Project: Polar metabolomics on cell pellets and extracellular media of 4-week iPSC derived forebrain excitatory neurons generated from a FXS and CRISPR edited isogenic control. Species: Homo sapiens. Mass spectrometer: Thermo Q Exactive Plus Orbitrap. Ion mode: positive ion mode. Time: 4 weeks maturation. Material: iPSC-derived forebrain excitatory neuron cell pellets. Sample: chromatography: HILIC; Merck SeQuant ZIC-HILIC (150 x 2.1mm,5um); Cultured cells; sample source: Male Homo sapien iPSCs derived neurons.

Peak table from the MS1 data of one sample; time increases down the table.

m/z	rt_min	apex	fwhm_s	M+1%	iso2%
206.067	9.84	6.7e4	58	-	-
212.087	9.84	6.4e4	17	-	-
150.091	9.84	5.1e4	55	-	-
207.998	9.84	4.5e4	10	-	-
179.093	9.84	4.5e4	28	-	-
133.076	9.84	3.3e4	15	-	-
570.999	9.86	3.7e5	19	24	20
627.949	9.86	1.6e5	23	36	-
422.036	9.86	8.2e4	13	-	-
88.040	9.86	7.7e4	71	-	-
103.087	9.86	6.7e4	57	-	-
184.133	9.86	5.5e4	25	-	-
114.105	9.86	5.3e4	17	-	-
284.961	9.86	5.2e4	69	-	-
546.999	9.86	5.1e4	19	-	-
191.180	9.86	4.8e4	141	-	-
145.051	9.86	4.4e4	16	-	-
178.036	9.86	4.4e4	6	-	-
211.108	9.86	4.1e4	10	-	-
209.060	9.88	4.1e4	9	-	-
279.101	9.88	4.1e4	13	-	-
545.959	9.88	3.6e4	10	-	-
529.986	9.91	3.1e5	19	-	-
191.066	9.91	1.5e5	17	-	-
139.098	9.91	1.5e5	29	-	-
551.968	9.91	7.3e4	16	-	-
589.951	9.91	5.2e4	7	-	-
84.056	9.91	4.6e4	13	-	-
74.061	9.93	7.2e5	42	-	-
291.130	9.93	4.3e5	15	-	-
319.114	9.93	1.1e5	15	-	-
747.908	9.93	6.8e4	19	-	-
366.096	9.93	5.1e4	7	-	-
185.990	9.93	3.3e4	12	-	-
364.171	9.96	7.7e4	15	-	-
120.056	9.96	6.6e4	132	-	-
159.077	9.96	4.9e4	139	-	-
275.935	9.96	4.8e4	7	-	-
221.074	9.96	3.8e4	29	-	-
123.075	9.98	1.1e5	28	-	-
364.065	9.98	8.7e4	17	-	-
215.158	9.98	5.9e4	152	-	-
209.165	9.98	5.2e4	46	-	-
284.207	9.98	4.6e4	48	-	-
358.233	9.98	4.3e4	17	-	-
204.008	9.98	3.5e4	13	-	-
195.113	9.98	3.5e4	13	-	-
205.155	10.01	7.1e5	17	8	-
144.048	10.01	6.1e5	33	-	-
278.910	10.01	9.8e4	44	-	-
240.925	10.01	6.3e4	64	-	-
458.848	10.01	5.9e4	33	-	-
402.840	10.01	5.6e4	32	-	-
182.118	10.01	4.0e4	7	-	-
380.858	10.03	1.5e5	36	-	-
163.098	10.03	1.1e5	42	-	-
261.037	10.03	8.2e4	22	-	-
283.019	10.03	5.7e4	9	-	-
266.109	10.03	5.5e4	25	-	-
200.128	10.03	4.8e4	41	-	-
200.165	10.03	4.2e4	13	-	-
300.984	10.05	1.3e5	61	-	-
269.169	10.05	6.1e4	48	-	-
414.162	10.05	5.8e4	9	-	-
94.046	10.05	5.1e4	19	-	-
238.180	10.05	4.6e4	28	-	-
212.128	10.05	4.4e4	17	-	-
160.181	10.05	3.8e4	26	-	-
365.207	10.08	5.4e4	20	-	-
173.092	10.08	4.5e4	44	-	-
110.097	10.08	4.2e4	13	-	-
431.102	10.10	2.1e5	13	-	-
744.082	10.10	6.1e4	10	-	-
216.123	10.10	5.3e4	22	-	-
168.123	10.10	4.5e4	9	-	-
194.154	10.10	4.2e4	47	-	-
195.088	10.10	4.1e4	19	-	-
167.118	10.13	5.0e4	64	-	-
420.161	10.13	4.6e4	9	-	-
185.184	10.13	4.1e4	22	-	-
170.129	10.13	3.3e4	17	-	-
144.982	10.15	8.2e5	28	6	-
427.095	10.15	5.9e5	17	17	8
449.077	10.15	1.3e5	15	-	-
140.038	10.15	1.1e5	100	-	-
404.203	10.15	5.9e4	10	-	-
188.129	10.15	5.3e4	173	-	-
184.133	10.15	5.2e4	115	-	-
137.107	10.15	5.0e4	47	-	-
314.269	10.15	4.9e4	20	-	-
159.100	10.15	4.9e4	32	-	-
172.112	10.15	4.8e4	79	-	-
429.279	10.15	4.7e4	29	-	-
453.084	10.15	4.6e4	7	-	-
136.039	10.15	4.6e4	13	-	-
71.069	10.15	4.5e4	25	-	-
392.166	10.15	3.4e4	9	-	-
343.054	10.17	4.0e5	13	12	-
287.087	10.17	3.1e5	16	-	-
631.171	10.17	1.7e5	9	-	-
263.087	10.17	1.5e5	17	-	-
158.045	10.17	1.4e5	13	-	-
447.039	10.17	1.3e5	13	-	-
277.103	10.17	1.2e5	13	-	-
241.082	10.17	8.9e4	13	-	-
132.056	10.17	5.6e4	32	-	-
408.161	10.17	5.4e4	10	-	-
133.076	10.17	5.2e4	52	-	-
253.023	10.17	3.4e4	13	-	-
349.062	10.20	1.3e5	16	-	-
269.077	10.20	1.0e5	12	-	-
212.106	10.20	5.1e4	15	-	-
280.162	10.20	5.1e4	81	-	-
131.053	10.20	5.0e4	65	-	-
127.123	10.20	5.0e4	39	-	-
469.021	10.20	4.4e4	9	-	-
228.123	10.22	4.9e4	19	-	-
168.113	10.22	4.6e4	13	-	-
136.112	10.22	4.6e4	9	-	-
259.957	10.22	4.6e4	36	-	-
103.076	10.22	4.0e4	31	-	-
83.061	10.25	8.2e5	46	-	-
278.881	10.25	5.9e4	39	-	-
316.961	10.25	5.0e4	23	-	-
127.062	10.25	4.3e4	47	-	-
345.087	10.25	4.1e4	35	-	-
96.081	10.27	7.4e5	85	-	-
155.107	10.27	6.1e4	148	-	-
212.165	10.27	3.8e4	15	-	-
223.119	10.30	4.8e5	210	-	-
262.907	10.30	2.4e5	45	-	-
379.916	10.30	1.1e5	44	-	-
313.064	10.30	7.5e4	17	-	-
228.171	10.30	5.6e4	97	-	-
440.825	10.30	5.1e4	32	-	-
600.283	10.30	4.7e4	23	-	-
240.143	10.30	4.7e4	29	-	-
156.991	10.30	3.9e4	9	-	-
198.088	10.30	3.4e4	15	-	-
144.982	10.32	8.3e5	12	-	-
382.866	10.32	5.8e4	38	-	-
242.999	10.32	5.2e4	32	-	-
168.066	10.32	4.9e4	45	-	-
322.966	10.32	4.9e4	26	-	-
84.056	10.32	4.8e4	38	-	-
164.092	10.32	4.2e4	32	-	-
97.065	10.32	4.1e4	15	-	-
399.890	10.32	4.1e4	19	-	-
117.091	10.32	4.0e4	31	-	-
206.190	10.32	4.0e4	16	-	-
336.140	10.34	2.0e5	16	-	-
291.082	10.34	1.4e5	13	-	-
290.146	10.34	9.7e4	12	-	-
484.276	10.34	7.7e4	20	-	-
297.917	10.34	5.3e4	33	-	-
135.117	10.34	5.1e4	42	-	-
105.074	10.34	4.3e4	52	-	-
275.935	10.34	4.1e4	19	-	-
254.175	10.34	4.0e4	31	-	-
221.074	10.34	4.0e4	23	-	-
189.123	10.34	3.3e4	10	-	-
401.898	10.34	3.2e4	6	-	-
322.874	10.37	5.7e4	36	-	-
242.642	10.39	7.4e5	19	24	-
156.083	10.39	5.8e4	16	-	-
209.190	10.39	4.6e4	15	-	-
285.200	10.39	4.0e4	63	-	-
150.027	10.39	3.6e4	23	-	-
175.144	10.42	2.7e5	17	-	-
323.145	10.42	2.0e5	26	-	-
340.081	10.42	8.9e4	13	-	-
281.939	10.42	6.5e4	38	-	-
244.033	10.42	5.6e4	38	-	-
205.119	10.42	4.3e4	10	-	-
200.165	10.42	4.0e4	17	-	-
260.011	10.42	3.7e4	13	-	-
122.007	10.42	3.4e4	13	-	-
645.132	10.44	5.6e4	13	-	-
200.237	10.44	4.2e4	10	-	-
71.069	10.44	3.2e4	13	-	-
214.253	10.44	3.0e4	16	-	-
358.233	10.47	5.1e4	76	-	-
212.128	10.47	4.6e4	20	-	-
238.038	10.49	6.0e4	16	-	-
180.904	10.49	4.3e4	22	-	-
209.033	10.49	4.2e4	23	-	-
108.045	10.49	2.9e4	9	-	-
104.071	10.51	7.5e5	36	-	-
206.152	10.51	1.6e5	13	-	-
165.102	10.51	6.1e4	127	-	-
183.113	10.51	4.5e4	25	-	-
170.081	10.51	4.1e4	16	-	-
153.077	10.51	3.9e4	13	-	-
83.061	10.54	7.9e5	10	-	-
224.112	10.54	2.2e5	193	-	-
130.123	10.54	5.3e4	104	-	-
182.118	10.54	4.1e4	23	-	-
209.165	10.54	3.8e4	7	-	-
284.197	10.56	2.4e5	413	-	-
280.169	10.56	1.7e5	54	-	-
268.177	10.56	1.4e5	108	-	-
710.221	10.56	8.9e4	16	-	-
168.069	10.56	7.7e4	68	-	-
217.950	10.56	6.0e4	32	-	-
215.094	10.56	5.8e4	20	-	-
238.180	10.56	5.2e4	89	-	-
209.154	10.56	5.1e4	16	-	-
303.921	10.56	4.5e4	25	-	-
195.088	10.56	3.5e4	19	-	-
156.070	10.59	6.1e4	106	-	-
174.149	10.59	5.0e4	48	-	-
365.207	10.59	4.1e4	47	-	-
74.099	10.61	1.1e5	33	-	-
709.791	10.61	8.5e4	17	-	-
248.076	10.61	7.1e4	12	-	-
710.364	10.61	5.4e4	12	-	-
268.104	10.61	4.9e4	73	-	-
168.113	10.61	4.0e4	16	-	-
192.139	10.61	3.8e4	17	-	-
297.243	10.61	3.6e4	20	-	-
188.176	10.64	1.8e5	58	-	-
270.148	10.64	7.0e4	61	-	-
444.032	10.64	6.9e4	31	-	-
313.176	10.64	5.3e4	134	-	-
167.107	10.64	4.7e4	55	-	-
179.118	10.64	3.7e4	28	-	-
309.095	10.64	3.6e4	16	-	-
113.104	10.64	3.5e4	26	-	-
651.115	10.66	1.3e5	16	-	-
212.087	10.66	7.2e4	35	-	-
828.088	10.66	7.2e4	15	-	-
257.153	10.66	7.1e4	89	-	-
308.082	10.66	6.8e4	19	-	-
658.125	10.66	4.8e4	20	-	-
269.169	10.66	4.2e4	29	-	-
83.061	10.68	8.1e5	102	-	-
428.276	10.68	1.9e5	415	-	-
484.117	10.68	1.1e5	13	-	-
733.107	10.68	9.9e4	22	-	-
755.090	10.68	7.0e4	15	-	-
197.092	10.68	3.9e4	41	-	-
232.170	10.68	3.8e4	74	-	-
272.186	10.68	3.5e4	31	-	-
669.079	10.71	3.3e5	17	46	48
263.087	10.71	1.8e5	17	-	-
309.166	10.71	1.3e5	13	-	-
709.934	10.71	1.1e5	10	-	-
245.077	10.71	8.9e4	13	-	-
710.077	10.71	7.7e4	31	-	-
212.085	10.71	7.1e4	134	-	-
711.126	10.71	6.5e4	12	-	-
657.150	10.71	6.3e4	13	-	-
70.571	10.71	6.1e4	17	-	-
749.081	10.71	5.6e4	10	-	-
163.098	10.71	5.0e4	84	-	-
281.164	10.71	4.5e4	89	-	-
215.103	10.71	4.1e4	16	-	-
133.101	10.71	3.9e4	35	-	-
610.184	10.71	3.6e4	12	-	-
279.101	10.71	3.3e4	7	-	-
657.124	10.73	2.0e5	28	-	-
271.054	10.73	8.7e4	16	-	-
828.255	10.73	7.4e4	13	-	-
691.060	10.73	4.5e4	13	-	-
185.184	10.73	3.9e4	49	-	-
105.034	10.73	3.5e4	17	-	-
249.072	10.76	3.3e5	15	-	-
164.128	10.76	1.9e5	22	-	-
377.185	10.76	6.3e4	28	-	-
186.149	10.76	4.4e4	39	-	-
206.190	10.76	3.5e4	16	-	-
241.184	10.78	6.5e4	99	-	-
182.093	10.78	5.6e4	77	-	-
123.092	10.78	5.3e4	64	-	-
679.104	10.78	5.3e4	19	-	-
179.093	10.78	3.8e4	13	-	-
183.113	10.78	3.7e4	22	-	-
209.190	10.78	3.6e4	16	-	-
115.089	10.80	5.5e4	68	-	-
76.040	10.80	5.4e4	25	-	-
115.051	10.80	4.2e4	12	-	-
375.224	10.80	4.0e4	12	-	-
170.092	10.80	3.9e4	23	-	-
99.067	10.80	2.9e4	15	-	-
502.003	10.83	1.4e5	20	-	-
547.972	10.83	7.0e4	17	-	-
103.087	10.83	4.8e4	71	-	-
234.149	10.83	4.7e4	36	-	-
189.123	10.83	4.0e4	28	-	-
97.065	10.83	3.3e4	35	-	-
195.113	10.83	3.3e4	13	-	-
198.149	10.83	3.2e4	20	-	-
153.091	10.83	3.2e4	13	-	-
142.939	10.85	8.0e4	20	-	-
115.076	10.85	3.9e4	6	-	-
200.237	10.85	3.6e4	9	-	-
168.113	10.85	3.6e4	7	-	-
216.123	10.85	3.1e4	13	-	-
175.090	10.85	2.8e4	9	-	-
151.035	10.85	2.8e4	16	-	-
484.976	10.88	2.3e5	19	-	-
506.959	10.88	7.9e4	22	-	-
528.940	10.88	4.2e4	9	-	-
200.165	10.88	3.7e4	13	-	-
132.056	10.88	3.6e4	26	-	-
117.139	10.88	3.2e4	15	-	-
133.086	10.88	3.2e4	16	-	-
326.280	10.90	5.5e4	145	-	-
156.084	10.90	4.7e4	12	-	-
297.057	10.93	5.8e4	16	-	-
164.921	10.93	5.0e4	38	-	-
111.044	10.93	4.7e4	155	-	-
126.103	10.93	3.2e4	15	-	-
74.061	10.95	6.7e5	63	-	-
236.998	10.95	1.4e5	17	-	-
150.027	10.95	3.8e4	19	-	-
260.011	10.95	3.2e4	20	-	-
211.108	10.95	3.1e4	16	-	-
143.118	10.97	3.7e4	12	-	-
107.086	10.97	3.6e4	12	-	-
88.073	11.00	4.7e4	15	-	-
458.848	11.00	4.4e4	13	-	-
240.925	11.00	4.3e4	29	-	-
209.165	11.00	4.0e4	64	-	-
170.081	11.00	3.6e4	23	-	-
256.030	11.00	3.4e4	10	-	-
380.858	11.02	7.1e4	31	-	-
205.086	11.02	4.4e4	44	-	-
197.092	11.02	3.7e4	29	-	-
134.081	11.02	3.7e4	13	-	-
226.180	11.02	3.4e4	38	-	-
182.024	11.02	3.2e4	19	-	-
244.033	11.05	6.7e4	96	-	-
278.910	11.05	4.7e4	65	-	-
115.051	11.05	3.6e4	20	-	-
322.965	11.07	6.2e4	73	-	-
354.036	11.07	4.5e4	67	-	-
71.069	11.07	4.0e4	17	-	-
179.118	11.07	3.3e4	16	-	-
164.107	11.07	3.2e4	19	-	-
179.093	11.07	3.0e4	15	-	-
144.982	11.10	7.1e5	20	-	-
298.187	11.10	4.2e5	20	14	-
228.123	11.10	4.0e4	19	-	-
398.265	11.10	3.7e4	7	-	-
332.279	11.10	3.4e4	12	-	-
112.040	11.12	4.6e4	79	-	-
164.008	11.12	4.4e4	12	-	-
359.916	11.12	4.3e4	58	-	-
195.088	11.12	4.1e4	9	-	-
182.118	11.12	3.8e4	15	-	-
105.074	11.12	3.7e4	29	-	-
188.092	11.12	3.5e4	23	-	-
192.175	11.12	3.3e4	7	-	-
285.181	11.12	3.2e4	22	-	-
300.892	11.14	1.5e5	73	-	-
173.092	11.14	4.0e4	74	-	-
209.139	11.14	3.9e4	26	-	-
136.112	11.14	3.6e4	16	-	-
139.098	11.14	2.9e4	13	-	-
170.129	11.14	2.7e4	13	-	-
113.060	11.17	5.6e4	67	-	-
117.091	11.17	4.9e4	44	-	-
214.217	11.17	3.0e4	19	-	-
262.907	11.19	2.9e5	84	-	-
322.873	11.19	6.7e4	80	-	-
167.107	11.19	5.3e4	73	-	-
131.082	11.19	4.3e4	63	-	-
157.989	11.19	3.6e4	13	-	-
115.076	11.19	3.4e4	17	-	-
483.992	11.22	9.7e4	20	-	-
382.866	11.22	7.1e4	67	-	-
127.062	11.22	4.0e4	55	-	-
209.154	11.22	3.4e4	17	-	-
187.144	11.24	5.2e4	80	-	-
123.081	11.24	4.5e4	45	-	-
133.076	11.24	3.4e4	15	-	-
144.982	11.27	7.5e5	9	-	-
183.975	11.27	2.1e5	84	-	-
303.921	11.27	1.1e5	89	-	-
74.099	11.27	7.6e4	35	-	-
159.100	11.27	4.6e4	68	-	-
279.102	11.27	4.4e4	36	-	-
160.116	11.27	3.3e4	10	-	-
142.948	11.29	7.1e5	93	-	-
170.097	11.29	6.9e4	87	-	-
252.159	11.29	3.4e4	23	-	-
158.922	11.31	8.4e4	93	-	-
168.113	11.31	3.5e4	20	-	-
130.123	11.34	4.7e4	45	-	-
212.165	11.34	4.7e4	52	-	-
211.108	11.36	3.9e4	16	-	-
216.123	11.36	3.6e4	20	-	-
114.105	11.39	4.9e4	48	-	-
272.186	11.39	4.8e4	25	-	-
200.128	11.39	4.5e4	26	-	-
268.212	11.39	4.5e4	26	-	-
105.034	11.39	3.9e4	28	-	-
195.138	11.39	3.4e4	39	-	-
185.129	11.41	1.4e5	25	-	-
